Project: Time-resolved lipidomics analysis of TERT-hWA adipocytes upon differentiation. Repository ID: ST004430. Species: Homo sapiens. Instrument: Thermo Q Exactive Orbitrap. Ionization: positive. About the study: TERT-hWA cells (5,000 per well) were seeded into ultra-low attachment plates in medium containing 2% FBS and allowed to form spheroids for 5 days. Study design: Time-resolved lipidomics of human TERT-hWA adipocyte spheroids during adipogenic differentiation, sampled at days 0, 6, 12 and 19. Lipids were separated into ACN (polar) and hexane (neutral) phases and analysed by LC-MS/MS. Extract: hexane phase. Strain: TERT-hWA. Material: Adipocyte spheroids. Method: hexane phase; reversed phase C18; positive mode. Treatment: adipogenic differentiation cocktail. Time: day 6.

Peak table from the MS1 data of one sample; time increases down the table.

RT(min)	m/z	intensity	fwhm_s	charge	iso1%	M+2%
7.28	447.3221	1.2e5	43	-	-	-
7.28	492.3760	9.9e4	37	-	-	-
7.28	536.8035	6.0e4	407	-	-	-
7.28	393.2877	5.0e4	107	-	-	-
7.28	594.3952	5.0e4	16	-	-	-
7.28	418.8103	4.6e4	487	-	-	-
7.28	436.3999	3.1e4	32	-	-	-
7.32	859.6066	2.1e5	27	1	56	-
7.32	640.8344	4.2e4	386	-	-	-
7.32	349.2376	4.1e4	32	-	-	-
7.32	887.6381	3.9e4	21	-	-	-
7.32	608.4160	3.7e4	32	-	-	-
7.32	838.8386	3.4e4	29	-	-	-
7.32	385.8734	2.7e4	45	-	-	-
7.37	447.3799	1.3e5	40	-	-	-
7.37	931.6438	1.3e5	24	1	69	27
7.37	469.3646	8.3e4	40	-	-	-
7.37	400.8281	7.3e4	1039	-	-	-
7.37	549.3368	7.2e4	19	-	-	-
7.37	447.3893	5.0e4	27	-	-	-
7.37	269.1749	2.9e4	96	-	-	-
7.41	366.3733	2.3e5	13	-	-	-
7.41	694.4599	1.6e5	11	-	-	-
7.41	666.4289	1.4e5	11	-	-	-
7.41	492.3679	1.3e5	40	-	-	-
7.41	492.4353	8.2e4	27	-	-	-
7.41	537.3177	5.5e4	35	-	-	-
7.41	674.7753	4.0e4	373	-	-	-
7.41	272.9449	3.8e4	273	-	-	-
7.41	404.4100	3.1e4	24	-	-	-
7.45	289.1801	9.5e4	35	-	-	-
7.45	376.3789	8.1e4	37	-	-	-
7.45	603.4241	4.6e4	35	-	-	-
7.45	447.3059	4.4e4	32	-	-	-
7.45	286.2016	3.7e4	106	-	-	-
7.45	459.3479	3.6e4	11	-	-	-
7.45	451.3600	3.3e4	29	-	-	-
7.45	421.8894	3.1e4	116	-	-	-
7.45	340.7936	3.0e4	19	-	-	-
7.45	506.4407	2.7e4	21	-	-	-
